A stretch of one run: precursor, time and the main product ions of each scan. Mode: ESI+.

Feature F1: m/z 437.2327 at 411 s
437.2338  999
225.1230  122
380.3188  85
229.0711  80
171.0164  76
176.7990  76
267.1385  76
164.9289  75
204.1212  75
174.0452  74

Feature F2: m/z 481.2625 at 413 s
481.2610  999
172.0943  149
173.0998  125
327.2169  116
478.9128  108
87.0492  100
313.2706  100
127.0872  83
433.3899  80
97.0994  76

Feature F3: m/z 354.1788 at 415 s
327.2187  999
131.0016  850
345.2300  527
309.2095  445
328.2250  421
156.0321  369
173.0141  364
98.9762  358
346.2388  348
191.0225  329

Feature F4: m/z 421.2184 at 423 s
421.2177  999
349.1944  113
197.1247  77
267.1209  75
192.9578  59
109.0788  53
137.0569  53
166.0463  52
231.0579  51
419.1801  51

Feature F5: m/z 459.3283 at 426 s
459.3300  999
283.2575  124
87.0461  117
390.2536  108
161.0714  106
172.0995  100
147.0818  96
401.2686  96
291.9286  95
229.0410  94

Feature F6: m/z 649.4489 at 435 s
649.4448  999
172.0968  48
254.0948  42
87.0436  40
371.2607  37
110.0734  33
299.2661  30
316.9935  30
536.2539  30
598.0272  30

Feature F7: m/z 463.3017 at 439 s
463.3015  999
337.1617  104
461.2483  79
95.0505  72
345.2378  71
258.0966  62
261.0558  59
361.1992  58
461.3067  58
216.0540  57

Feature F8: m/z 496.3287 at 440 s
496.3285  999
322.1558  116
158.0852  97
133.0818  79
172.0972  78
494.3023  75
437.2436  70
109.1038  66
347.7198  65
276.1852  63

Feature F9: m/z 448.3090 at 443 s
179.0368  999
120.0105  181
340.2802  164
180.0394  140
327.2889  137
133.0325  120
294.2819  111
372.2597  109
161.0208  107
196.0629  106

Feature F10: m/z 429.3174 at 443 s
429.3167  999
311.2949  514
312.2967  136
212.0914  116
271.7817  104
179.1113  96
97.0987  94
199.0973  94
227.0208  91
328.1317  91

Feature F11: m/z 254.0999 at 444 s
213.0367  999
172.0961  306
214.0417  266
87.0453  243
184.0309  188
143.0872  137
185.1309  106
88.0778  87
85.0266  86
141.0724  86

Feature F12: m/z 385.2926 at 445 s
385.2924  999
383.3020  163
119.0525  142
153.1342  139
223.0729  112
231.0862  112
130.0851  104
147.0776  102
361.2749  100
191.0246  97

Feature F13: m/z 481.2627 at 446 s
481.2611  999
345.2322  135
172.0981  79
291.2264  71
351.1273  65
329.0366  61
136.0560  60
223.0760  59
155.0813  56
298.0333  56

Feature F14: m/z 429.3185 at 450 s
429.3185  999
311.2942  127
371.1867  51
311.3391  50
143.9987  40
226.0728  40
343.2230  31
426.2074  31
409.0855  30
245.2445  29

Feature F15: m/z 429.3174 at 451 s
429.3174  999
311.2926  297
312.2903  126
130.0512  88
371.1780  87
156.0805  86
343.2234  84
116.0676  81
166.0594  80
210.0772  78

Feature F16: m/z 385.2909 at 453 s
385.2933  999
329.2131  133
103.0061  112
109.0602  108
343.2360  108
52.0301  100
223.1411  100
345.7801  100
192.0452  99
165.0516  96

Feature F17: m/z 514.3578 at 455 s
389.2487  999
505.3369  671
447.2925  573
448.2924  539
313.1980  416
115.0771  364
331.2130  271
271.1517  269
503.3182  266
99.0819  227

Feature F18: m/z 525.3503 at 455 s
525.3491  999
389.2539  84
254.0999  52
195.1372  49
371.2491  45
81.0687  44
523.2715  42
123.1163  42
315.1917  41
240.0947  37

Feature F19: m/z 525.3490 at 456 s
525.3491  999
313.2083  59
254.1021  43
389.2440  42
505.3354  41
447.2895  40
87.0454  38
503.3206  37
158.0807  35
289.7894  34

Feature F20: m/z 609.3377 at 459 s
609.3386  999
291.2325  156
376.2439  107
299.2568  101
339.2544  82
301.0949  70
328.2326  64
172.0981  61
336.2568  60
377.2481  60

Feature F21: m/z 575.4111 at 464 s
575.4125  999
516.3286  126
254.1013  121
161.1043  110
464.2194  110
192.0341  101
348.2684  99
122.0315  94
221.0467  94
261.1523  92

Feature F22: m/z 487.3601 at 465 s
487.3600  999
305.1588  39
417.3806  23
376.1909  21
429.2489  21
193.0712  21
104.9682  20
311.2900  20
83.0476  19
312.3039  19

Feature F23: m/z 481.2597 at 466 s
481.2630  999
172.0957  133
283.1739  109
133.0835  103
343.2239  92
134.0230  85
159.0971  78
175.0010  76
134.9174  73
186.1068  67

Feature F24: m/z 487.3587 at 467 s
487.3593  999
172.0976  124
254.1001  91
106.0728  66
89.0730  61
177.0474  60
312.2890  54
281.1081  49
241.0366  48
135.1160  45

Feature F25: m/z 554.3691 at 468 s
554.3698  999
172.0968  78
216.1403  49
505.3396  41
262.1405  41
301.1363  40
234.1496  39
177.1082  37
380.1994  37
235.1550  33

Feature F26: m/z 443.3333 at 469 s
443.3323  999
284.1356  116
110.0921  73
172.0953  72
237.1711  72
152.9864  70
192.1193  68
195.8541  68
441.2896  65
336.1630  63

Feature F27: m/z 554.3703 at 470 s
554.3691  999
172.0988  60
308.1502  39
261.1486  38
184.8911  36
175.1314  33
503.3145  28
262.1400  28
301.1359  26
527.5428  25

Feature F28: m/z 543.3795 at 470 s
389.2513  999
447.2888  926
331.2063  544
371.2363  412
313.1970  410
448.2940  371
175.1332  227
390.2459  227
429.2811  227
117.0949  223

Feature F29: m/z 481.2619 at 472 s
481.2584  999
172.0955  118
365.1968  80
233.0289  52
284.9703  49
173.0837  48
277.1557  47
180.1420  46
128.0029  46
212.0895  44

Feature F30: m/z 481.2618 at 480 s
481.2614  999
172.0972  173
239.0055  91
274.9533  75
309.2657  69
471.3474  68
110.0630  67
339.2537  67
419.7924  67
249.1884  66

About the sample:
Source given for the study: environmental samples
Instrument: maXis
Preparation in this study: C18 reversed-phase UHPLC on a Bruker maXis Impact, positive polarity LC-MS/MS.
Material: bacterial isolate
Setting: cave
Title: Cave Bacteria Metabolic Profiling
Keywords: Cave Bacteria
MassIVE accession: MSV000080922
